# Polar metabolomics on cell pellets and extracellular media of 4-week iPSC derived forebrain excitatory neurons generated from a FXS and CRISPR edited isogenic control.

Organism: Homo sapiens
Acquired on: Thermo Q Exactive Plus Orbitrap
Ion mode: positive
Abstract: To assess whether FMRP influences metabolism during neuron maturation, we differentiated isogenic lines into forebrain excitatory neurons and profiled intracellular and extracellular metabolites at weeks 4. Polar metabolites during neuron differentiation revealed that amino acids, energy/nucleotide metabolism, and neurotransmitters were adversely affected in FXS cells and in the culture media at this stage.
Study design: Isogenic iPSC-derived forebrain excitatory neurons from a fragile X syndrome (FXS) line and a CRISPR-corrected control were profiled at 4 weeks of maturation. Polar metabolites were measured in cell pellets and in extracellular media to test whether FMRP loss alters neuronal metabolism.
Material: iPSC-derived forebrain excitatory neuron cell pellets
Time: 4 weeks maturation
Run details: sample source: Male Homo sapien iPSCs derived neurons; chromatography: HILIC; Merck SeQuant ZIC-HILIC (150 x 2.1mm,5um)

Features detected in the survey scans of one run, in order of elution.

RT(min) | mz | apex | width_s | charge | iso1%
9.38 | 144.982 | 7.0e5 | 228 | 1 | 6
9.38 | 439.903 | 1.2e5 | 16 | - | -
9.38 | 221.077 | 1.0e5 | 11 | - | -
9.38 | 75.094 | 8.9e4 | 20 | - | -
9.38 | 599.836 | 8.1e4 | 16 | - | -
9.38 | 309.973 | 7.4e4 | 27 | - | -
9.38 | 205.004 | 5.2e4 | 13 | - | -
9.38 | 220.118 | 5.2e4 | 27 | - | -
9.40 | 120.066 | 1.2e6 | 37 | - | -
9.40 | 116.011 | 7.6e4 | 11 | - | -
9.40 | 329.661 | 7.1e4 | 10 | - | -
9.43 | 98.985 | 5.9e5 | 16 | - | -
9.43 | 140.011 | 3.6e5 | 16 | - | -
9.43 | 335.074 | 2.7e5 | 16 | - | -
9.43 | 268.103 | 1.4e5 | 20 | - | -
9.43 | 196.961 | 1.1e5 | 16 | - | -
9.43 | 155.010 | 1.0e5 | 14 | - | -
9.43 | 353.921 | 8.4e4 | 20 | - | -
9.43 | 248.088 | 6.9e4 | 20 | - | -
9.43 | 150.091 | 5.7e4 | 26 | - | -
9.43 | 208.170 | 5.1e4 | 26 | - | -
9.45 | 263.124 | 2.5e5 | 16 | - | -
9.45 | 433.887 | 1.9e5 | 17 | - | -
9.45 | 556.793 | 8.7e4 | 20 | - | -
9.45 | 316.961 | 6.3e4 | 7 | - | -
9.45 | 395.877 | 6.0e4 | 7 | - | -
9.45 | 101.035 | 5.4e4 | 31 | - | -
9.45 | 275.934 | 4.8e4 | 11 | - | -
9.45 | 277.159 | 4.3e4 | 7 | - | -
9.47 | 152.071 | 1.2e5 | 91 | - | -
9.47 | 209.059 | 6.8e4 | 20 | - | -
9.47 | 165.102 | 5.5e4 | 13 | - | -
9.47 | 137.107 | 5.4e4 | 9 | - | -
9.47 | 159.100 | 5.3e4 | 17 | - | -
9.47 | 204.007 | 5.2e4 | 11 | - | -
9.47 | 116.082 | 4.5e4 | 9 | - | -
9.50 | 74.061 | 1.1e6 | 27 | - | -
9.50 | 336.894 | 6.4e5 | 20 | - | -
9.50 | 357.934 | 2.3e5 | 34 | - | -
9.50 | 461.918 | 1.9e5 | 27 | - | -
9.50 | 476.827 | 9.7e4 | 21 | - | -
9.50 | 373.911 | 7.5e4 | 42 | - | -
9.50 | 310.087 | 7.3e4 | 30 | - | -
9.50 | 186.124 | 6.4e4 | 17 | - | -
9.50 | 174.113 | 6.2e4 | 160 | - | -
9.50 | 185.129 | 5.9e4 | 10 | - | -
9.50 | 113.035 | 5.7e4 | 19 | - | -
9.50 | 514.837 | 5.5e4 | 6 | - | -
9.50 | 164.128 | 4.2e4 | 11 | - | -
9.52 | 79.022 | 1.2e6 | 34 | - | -
9.52 | 438.842 | 5.3e5 | 23 | - | -
9.52 | 276.155 | 4.4e5 | 14 | - | -
9.52 | 338.076 | 3.2e5 | 21 | - | -
9.52 | 396.861 | 1.3e5 | 24 | - | -
9.52 | 256.928 | 8.2e4 | 40 | - | -
9.52 | 654.770 | 6.7e4 | 11 | - | -
9.55 | 172.144 | 2.6e5 | 17 | - | -
9.55 | 88.022 | 2.2e5 | 24 | - | -
9.55 | 134.027 | 9.3e4 | 14 | - | -
9.55 | 150.055 | 8.2e4 | 23 | - | -
9.55 | 142.050 | 6.6e4 | 49 | - | -
9.55 | 298.059 | 6.6e4 | 10 | - | -
9.55 | 143.118 | 4.8e4 | 24 | - | -
9.57 | 414.884 | 2.0e5 | 30 | - | -
9.57 | 282.082 | 9.7e4 | 11 | - | -
9.57 | 104.097 | 8.8e4 | 19 | - | -
9.57 | 140.071 | 8.3e4 | 64 | - | -
9.57 | 278.994 | 7.5e4 | 13 | - | -
9.57 | 498.809 | 7.5e4 | 21 | - | -
9.57 | 454.816 | 6.8e4 | 10 | - | -
9.57 | 188.093 | 6.8e4 | 43 | - | -
9.57 | 195.088 | 6.6e4 | 36 | - | -
9.57 | 578.775 | 6.5e4 | 20 | - | -
9.57 | 430.862 | 5.9e4 | 23 | - | -
9.57 | 240.143 | 5.3e4 | 10 | - | -
9.59 | 74.061 | 1.1e6 | 13 | - | -
9.59 | 101.071 | 4.0e5 | 75 | - | -
9.59 | 319.072 | 3.1e5 | 16 | - | -
9.59 | 104.113 | 1.9e5 | 13 | - | -
9.59 | 188.128 | 7.3e4 | 27 | - | -
9.59 | 121.069 | 7.1e4 | 29 | - | -
9.59 | 142.061 | 7.1e4 | 53 | - | -
9.59 | 259.190 | 6.4e4 | 29 | - | -
9.59 | 376.971 | 5.5e4 | 11 | - | -
9.62 | 97.077 | 7.4e5 | 27 | - | -
9.62 | 389.132 | 1.7e5 | 16 | - | -
9.62 | 460.824 | 1.5e5 | 23 | - | -
9.62 | 245.057 | 1.5e5 | 16 | - | -
9.62 | 148.087 | 1.5e5 | 97 | - | -
9.62 | 206.067 | 6.1e4 | 36 | - | -
9.62 | 71.069 | 5.8e4 | 50 | - | -
9.62 | 164.107 | 5.3e4 | 39 | - | -
9.62 | 172.112 | 4.9e4 | 9 | - | -
9.62 | 223.169 | 4.5e4 | 11 | - | -
9.64 | 105.104 | 3.3e5 | 16 | - | -
9.64 | 243.074 | 1.3e5 | 16 | - | -
9.64 | 320.021 | 1.1e5 | 13 | - | -
9.64 | 103.087 | 8.5e4 | 77 | - | -
9.64 | 316.894 | 5.9e4 | 6 | - | -
9.64 | 253.023 | 5.5e4 | 20 | - | -
9.66 | 447.068 | 3.7e5 | 13 | - | -
9.66 | 324.059 | 2.6e5 | 16 | - | -
9.66 | 112.040 | 8.9e4 | 77 | - | -
9.66 | 135.067 | 6.8e4 | 64 | - | -
9.66 | 154.061 | 6.3e4 | 30 | - | -
9.66 | 436.866 | 6.3e4 | 34 | - | -
9.69 | 212.212 | 6.5e4 | 17 | - | -
9.69 | 515.904 | 4.8e4 | 10 | - | -
9.71 | 104.100 | 1.8e5 | 13 | - | -
9.71 | 179.093 | 1.2e5 | 108 | - | -
9.71 | 104.073 | 1.1e5 | 16 | - | -
9.71 | 205.082 | 8.7e4 | 19 | - | -
9.71 | 461.188 | 8.6e4 | 26 | - | -
9.71 | 365.207 | 6.7e4 | 19 | - | -
9.71 | 200.128 | 4.6e4 | 20 | - | -
9.71 | 164.070 | 4.3e4 | 21 | - | -
9.74 | 358.876 | 1.9e5 | 26 | - | -
9.74 | 181.001 | 1.1e5 | 16 | - | -
9.74 | 303.047 | 6.5e4 | 13 | - | -
9.76 | 198.113 | 8.2e4 | 452 | - | -
9.76 | 562.155 | 6.6e4 | 9 | - | -
9.76 | 137.107 | 6.4e4 | 17 | - | -
9.76 | 73.065 | 6.3e4 | 10 | - | -
9.76 | 178.108 | 5.2e4 | 9 | - | -
9.76 | 398.265 | 4.9e4 | 14 | - | -
9.78 | 97.077 | 9.1e5 | 23 | 1 | 8
9.78 | 87.092 | 8.1e5 | 17 | - | -
9.78 | 163.098 | 2.5e5 | 44 | - | -
9.78 | 126.128 | 7.9e4 | 60 | - | -
9.78 | 181.097 | 7.2e4 | 64 | - | -
9.78 | 435.937 | 7.0e4 | 13 | - | -
9.78 | 167.154 | 6.4e4 | 42 | - | -
9.81 | 220.009 | 5.7e5 | 14 | - | -
9.81 | 405.009 | 5.0e5 | 19 | - | -
9.81 | 529.970 | 2.5e5 | 19 | - | -
9.81 | 149.082 | 2.0e5 | 122 | - | -
9.81 | 422.036 | 2.0e5 | 19 | - | -
9.81 | 278.910 | 8.6e4 | 27 | - | -
9.81 | 589.044 | 7.7e4 | 16 | - | -
9.81 | 572.000 | 7.4e4 | 14 | - | -
9.81 | 181.108 | 6.9e4 | 33 | - | -
9.81 | 177.113 | 6.6e4 | 47 | - | -
9.81 | 457.919 | 6.3e4 | 10 | - | -
9.81 | 162.103 | 6.1e4 | 13 | - | -
9.81 | 129.055 | 5.9e4 | 9 | - | -
9.81 | 199.025 | 5.2e4 | 9 | - | -
9.81 | 152.107 | 5.0e4 | 62 | - | -
9.81 | 705.022 | 4.8e4 | 10 | - | -
9.83 | 584.089 | 2.0e5 | 19 | - | -
9.83 | 553.061 | 8.6e4 | 20 | - | -
9.83 | 725.926 | 8.1e4 | 20 | - | -
9.83 | 355.971 | 7.2e4 | 10 | - | -
9.83 | 339.968 | 5.1e4 | 10 | - | -
9.85 | 83.061 | 1.1e6 | 22 | - | -
9.85 | 144.048 | 9.9e5 | 27 | 1 | 6
9.85 | 118.061 | 9.2e5 | 6 | - | -
9.85 | 162.113 | 8.7e5 | 6 | - | -
9.85 | 70.066 | 7.2e5 | 72 | - | -
9.85 | 155.154 | 6.1e5 | 6 | - | -
9.85 | 284.207 | 4.4e5 | 7 | - | -
9.85 | 206.055 | 3.6e5 | 6 | - | -
9.85 | 206.104 | 3.4e5 | 73 | - | -
9.85 | 212.043 | 3.2e5 | 6 | - | -
9.85 | 139.098 | 2.6e5 | 24 | - | -
9.85 | 137.071 | 2.3e5 | 6 | - | -
9.85 | 209.139 | 1.9e5 | 13 | - | -
9.85 | 206.139 | 1.7e5 | 443 | - | -
9.85 | 101.108 | 1.4e5 | 17 | - | -
9.85 | 168.113 | 1.3e5 | 17 | - | -
9.85 | 186.113 | 1.1e5 | 34 | - | -
9.85 | 180.102 | 1.1e5 | 52 | - | -
9.85 | 237.196 | 1.1e5 | 95 | - | -
9.85 | 155.093 | 1.1e5 | 30 | - | -
9.85 | 193.108 | 1.0e5 | 76 | - | -
9.85 | 453.343 | 9.1e4 | 34 | - | -
9.85 | 141.077 | 9.0e4 | 77 | - | -
9.85 | 142.098 | 8.8e4 | 19 | - | -
9.85 | 262.051 | 8.4e4 | 27 | - | -
9.85 | 186.124 | 7.9e4 | 74 | - | -
9.85 | 159.077 | 7.2e4 | 17 | - | -
9.85 | 314.269 | 6.9e4 | 19 | - | -
9.85 | 211.108 | 6.1e4 | 33 | - | -
9.85 | 326.280 | 5.7e4 | 16 | - | -
9.85 | 345.087 | 5.7e4 | 9 | - | -
9.85 | 182.118 | 5.3e4 | 13 | - | -
9.88 | 113.060 | 5.6e4 | 19 | - | -
9.90 | 509.007 | 2.7e5 | 23 | 1 | 38
9.90 | 570.999 | 2.0e5 | 19 | - | -
9.90 | 529.986 | 1.8e5 | 22 | - | -
9.90 | 627.949 | 1.2e5 | 20 | - | -
9.90 | 168.066 | 6.4e4 | 11 | - | -
9.90 | 178.036 | 5.8e4 | 9 | - | -
9.90 | 178.086 | 4.5e4 | 13 | - | -
9.93 | 380.858 | 1.3e5 | 45 | - | -
9.93 | 234.185 | 7.3e4 | 135 | - | -
9.95 | 79.022 | 1.1e6 | 24 | - | -
9.95 | 291.130 | 4.3e5 | 13 | - | -
9.95 | 319.114 | 1.6e5 | 11 | - | -
9.95 | 530.974 | 7.0e4 | 17 | - | -
9.95 | 168.102 | 5.3e4 | 6 | - | -
9.97 | 74.061 | 1.1e6 | 17 | - | -
9.97 | 224.112 | 2.3e5 | 157 | - | -
9.97 | 366.097 | 2.0e5 | 13 | - | -
9.97 | 364.171 | 1.4e5 | 13 | - | -
9.97 | 191.066 | 1.3e5 | 20 | - | -
9.97 | 316.961 | 4.9e4 | 12 | - | -
10.00 | 209.165 | 8.5e4 | 35 | - | -
10.00 | 292.142 | 6.1e4 | 12 | - | -
10.02 | 257.153 | 4.6e4 | 12 | - | -
10.05 | 84.045 | 1.2e6 | 7 | - | -
10.05 | 706.654 | 1.1e5 | 26 | - | -
10.05 | 198.128 | 5.6e4 | 9 | - | -
10.05 | 133.097 | 5.6e4 | 7 | - | -
10.05 | 309.166 | 4.1e4 | 9 | - | -
10.07 | 261.037 | 1.5e5 | 13 | - | -
10.07 | 149.060 | 1.1e5 | 83 | - | -
10.07 | 228.196 | 9.4e4 | 146 | - | -
10.07 | 239.128 | 7.9e4 | 16 | - | -
10.07 | 283.019 | 7.4e4 | 16 | - | -
10.07 | 184.133 | 4.7e4 | 10 | - | -
10.09 | 618.449 | 2.1e5 | 19 | - | -
10.09 | 301.147 | 6.7e4 | 33 | - | -
10.09 | 266.109 | 5.9e4 | 30 | - | -
10.09 | 208.170 | 4.9e4 | 11 | - | -
10.12 | 427.095 | 5.3e5 | 14 | 1 | 21
10.12 | 706.082 | 5.0e5 | 19 | - | -
10.12 | 414.162 | 9.4e4 | 13 | - | -
10.12 | 126.103 | 6.7e4 | 33 | - | -
10.12 | 191.093 | 5.4e4 | 20 | - | -
10.12 | 88.096 | 4.9e4 | 24 | - | -
10.12 | 198.149 | 4.7e4 | 7 | - | -
10.12 | 75.094 | 4.4e4 | 10 | - | -
10.14 | 74.061 | 9.2e5 | 26 | - | -
10.14 | 617.823 | 6.0e5 | 19 | 2 | 45
10.14 | 618.199 | 4.0e5 | 16 | - | -
10.14 | 431.102 | 2.4e5 | 16 | - | -
10.14 | 705.796 | 2.1e5 | 16 | - | -
10.14 | 823.595 | 2.1e5 | 22 | 3 | 101
10.14 | 449.077 | 9.3e4 | 14 | - | -
10.14 | 97.085 | 8.9e4 | 14 | - | -
10.14 | 167.082 | 8.9e4 | 157 | - | -
10.14 | 324.217 | 8.5e4 | 40 | - | -
10.14 | 144.077 | 8.5e4 | 60 | - | -
10.14 | 165.077 | 7.4e4 | 138 | - | -
10.14 | 523.021 | 7.4e4 | 16 | - | -
10.14 | 221.150 | 7.0e4 | 33 | - | -
10.14 | 197.129 | 6.6e4 | 26 | - | -
10.14 | 240.143 | 5.7e4 | 13 | - | -
10.14 | 365.036 | 5.6e4 | 10 | - | -
10.14 | 126.078 | 4.9e4 | 20 | - | -
10.14 | 98.080 | 4.7e4 | 16 | - | -
10.14 | 285.200 | 4.6e4 | 11 | - | -
10.17 | 102.055 | 6.5e5 | 24 | - | -
10.17 | 263.087 | 6.1e5 | 14 | 1 | 10
10.17 | 158.045 | 5.7e5 | 13 | - | -
10.17 | 269.077 | 3.9e5 | 16 | - | -
10.17 | 706.369 | 3.9e5 | 17 | - | -
10.17 | 617.697 | 2.7e5 | 17 | - | -
10.17 | 475.203 | 8.1e4 | 9 | - | -
10.17 | 157.061 | 7.7e4 | 10 | - | -
10.17 | 469.021 | 7.4e4 | 11 | - | -
10.17 | 744.082 | 6.3e4 | 9 | - | -
10.17 | 453.084 | 5.7e4 | 10 | - | -
10.17 | 172.112 | 5.6e4 | 27 | - | -
10.17 | 223.169 | 4.8e4 | 13 | - | -
10.17 | 267.063 | 4.8e4 | 11 | - | -
10.19 | 343.054 | 1.1e6 | 13 | 1 | 13
10.19 | 617.948 | 7.3e5 | 19 | - | -
10.19 | 618.073 | 6.9e5 | 16 | - | -
10.19 | 705.939 | 3.7e5 | 20 | - | -
10.19 | 241.082 | 2.9e5 | 16 | - | -
10.19 | 706.512 | 2.4e5 | 20 | - | -
10.19 | 420.161 | 2.2e5 | 14 | - | -
10.19 | 277.103 | 1.8e5 | 11 | - | -
10.19 | 408.161 | 1.8e5 | 10 | - | -
10.19 | 653.153 | 1.7e5 | 9 | - | -
10.19 | 609.189 | 1.5e5 | 9 | - | -
10.19 | 823.428 | 1.5e5 | 17 | 3 | 131
10.19 | 404.203 | 1.5e5 | 17 | - | -
10.19 | 618.574 | 1.0e5 | 20 | - | -
10.19 | 136.039 | 9.8e4 | 20 | - | -
10.19 | 76.274 | 9.4e4 | 13 | - | -
10.19 | 70.130 | 8.2e4 | 7 | - | -
10.19 | 286.238 | 6.7e4 | 67 | - | -
10.19 | 243.074 | 5.5e4 | 13 | - | -
10.19 | 446.117 | 5.3e4 | 14 | - | -
10.19 | 87.538 | 5.1e4 | 10 | - | -
10.19 | 81.616 | 5.1e4 | 9 | - | -
10.19 | 142.098 | 4.3e4 | 9 | - | -
10.21 | 267.174 | 1.1e6 | 105 | 1 | 13
10.21 | 349.062 | 2.8e5 | 16 | - | -
10.21 | 447.039 | 2.6e5 | 20 | - | -
10.21 | 134.118 | 2.2e5 | 23 | - | -
10.21 | 88.040 | 1.5e5 | 16 | - | -
10.21 | 392.166 | 1.1e5 | 20 | - | -
10.21 | 538.168 | 9.8e4 | 10 | - | -
10.21 | 425.044 | 8.7e4 | 17 | - | -
10.21 | 195.077 | 8.6e4 | 16 | - | -
10.21 | 378.187 | 7.4e4 | 20 | - | -
10.24 | 706.226 | 5.8e5 | 20 | - | -
10.24 | 245.077 | 1.8e5 | 20 | - | -
10.24 | 366.150 | 9.0e4 | 19 | - | -
10.24 | 545.003 | 8.1e4 | 10 | - | -
10.24 | 237.164 | 5.3e4 | 20 | - | -
10.24 | 280.162 | 5.2e4 | 10 | - | -
10.26 | 680.926 | 7.9e4 | 7 | - | -
10.26 | 141.077 | 5.5e4 | 12 | - | -
10.26 | 133.076 | 4.4e4 | 23 | - | -
10.29 | 206.055 | 7.2e4 | 19 | - | -
10.29 | 114.105 | 4.9e4 | 16 | - | -
10.31 | 242.642 | 9.3e5 | 19 | - | -
10.31 | 183.975 | 1.3e5 | 25 | - | -
10.31 | 379.916 | 1.1e5 | 22 | - | -
10.31 | 178.059 | 7.3e4 | 36 | - | -
10.31 | 436.866 | 7.1e4 | 9 | - | -
10.33 | 336.140 | 2.8e5 | 13 | - | -
10.33 | 262.907 | 2.3e5 | 22 | - | -
10.33 | 278.910 | 7.6e4 | 22 | - | -
10.33 | 128.144 | 6.9e4 | 25 | - | -
10.33 | 382.865 | 5.5e4 | 13 | - | -
10.33 | 240.925 | 4.8e4 | 19 | - | -
10.36 | 300.892 | 1.1e5 | 23 | - | -
10.36 | 313.064 | 9.4e4 | 12 | - | -
10.36 | 484.277 | 8.5e4 | 20 | - | -
10.36 | 290.146 | 6.3e4 | 14 | - | -
10.36 | 278.881 | 6.3e4 | 14 | - | -
10.36 | 458.849 | 6.0e4 | 9 | - | -
10.36 | 97.065 | 4.8e4 | 19 | - | -
10.36 | 101.035 | 4.0e4 | 10 | - | -
10.36 | 83.050 | 3.7e4 | 10 | - | -
10.38 | 79.022 | 1.1e6 | 107 | - | -
10.38 | 243.144 | 2.4e5 | 16 | - | -
10.38 | 291.082 | 2.0e5 | 13 | - | -
10.38 | 134.045 | 1.2e5 | 14 | - | -
10.38 | 220.925 | 6.9e4 | 30 | - | -
10.38 | 113.060 | 5.1e4 | 17 | - | -
10.38 | 322.874 | 4.7e4 | 10 | - | -
10.41 | 96.081 | 7.4e5 | 72 | - | -
10.41 | 135.117 | 5.2e4 | 14 | - | -
10.43 | 340.081 | 2.3e5 | 15 | - | -
10.43 | 175.144 | 1.7e5 | 17 | - | -
10.43 | 164.930 | 1.3e5 | 28 | - | -
10.43 | 158.922 | 7.2e4 | 20 | - | -
10.43 | 362.063 | 6.1e4 | 9 | - | -
10.43 | 137.107 | 5.7e4 | 42 | - | -
10.43 | 191.093 | 5.3e4 | 52 | - | -
10.43 | 75.094 | 4.9e4 | 9 | - | -
10.45 | 323.145 | 5.0e5 | 19 | 1 | 14
10.45 | 181.097 | 5.9e4 | 19 | - | -
10.45 | 205.004 | 5.9e4 | 20 | - | -
10.45 | 173.165 | 5.2e4 | 9 | - | -
10.45 | 198.128 | 4.8e4 | 45 | - | -
10.45 | 188.128 | 4.6e4 | 13 | - | -
10.48 | 645.132 | 1.1e5 | 13 | - | -
10.48 | 268.212 | 4.0e4 | 32 | - | -
10.50 | 238.038 | 1.2e5 | 17 | - | -
10.50 | 206.152 | 8.4e4 | 13 | - | -
10.50 | 324.093 | 5.8e4 | 9 | - | -
10.50 | 132.056 | 4.9e4 | 35 | - | -
10.50 | 206.067 | 4.7e4 | 14 | - | -
10.50 | 200.128 | 4.3e4 | 22 | - | -
10.53 | 76.076 | 3.6e5 | 22 | - | -
10.53 | 120.048 | 4.8e4 | 22 | - | -
10.55 | 94.046 | 6.6e4 | 23 | - | -
10.55 | 178.036 | 5.0e4 | 29 | - | -
10.55 | 132.121 | 4.5e4 | 25 | - | -
10.55 | 149.096 | 3.6e4 | 10 | - | -
10.58 | 100.113 | 1.2e6 | 92 | - | -
10.58 | 87.092 | 9.3e5 | 15 | - | -
10.58 | 83.061 | 9.2e5 | 106 | - | -
10.58 | 657.123 | 1.7e5 | 30 | - | -
10.58 | 388.181 | 1.1e5 | 68 | - | -
10.58 | 187.108 | 6.9e4 | 32 | - | -
10.58 | 223.169 | 4.9e4 | 19 | - | -
10.58 | 168.066 | 4.5e4 | 9 | - | -
10.60 | 710.364 | 3.7e5 | 20 | - | -
10.60 | 621.319 | 2.5e5 | 10 | - | -
10.60 | 74.098 | 1.4e5 | 12 | - | -
10.60 | 621.068 | 1.3e5 | 13 | - | -
10.60 | 993.504 | 9.1e4 | 19 | - | -
10.60 | 140.071 | 6.9e4 | 101 | - | -
10.60 | 292.142 | 6.3e4 | 48 | - | -
10.60 | 337.179 | 5.9e4 | 14 | - | -
10.60 | 691.061 | 5.4e4 | 16 | - | -
10.60 | 206.190 | 5.1e4 | 48 | - | -
10.60 | 311.269 | 4.6e4 | 28 | - | -
10.60 | 153.091 | 4.1e4 | 17 | - | -
10.62 | 709.934 | 8.0e5 | 23 | - | -
10.62 | 710.078 | 7.2e5 | 20 | - | -
10.62 | 710.507 | 2.4e5 | 14 | - | -
10.62 | 827.754 | 1.9e5 | 13 | 1 | 76
10.62 | 212.085 | 7.9e4 | 129 | - | -
10.62 | 377.185 | 6.6e4 | 20 | - | -
10.62 | 248.077 | 6.3e4 | 10 | - | -
10.62 | 71.069 | 6.2e4 | 94 | - | -
10.62 | 177.113 | 5.8e4 | 35 | - | -
10.62 | 173.092 | 5.3e4 | 12 | - | -
10.62 | 212.165 | 4.7e4 | 10 | - | -
10.62 | 200.165 | 4.6e4 | 30 | - | -
10.62 | 205.086 | 4.4e4 | 38 | - | -
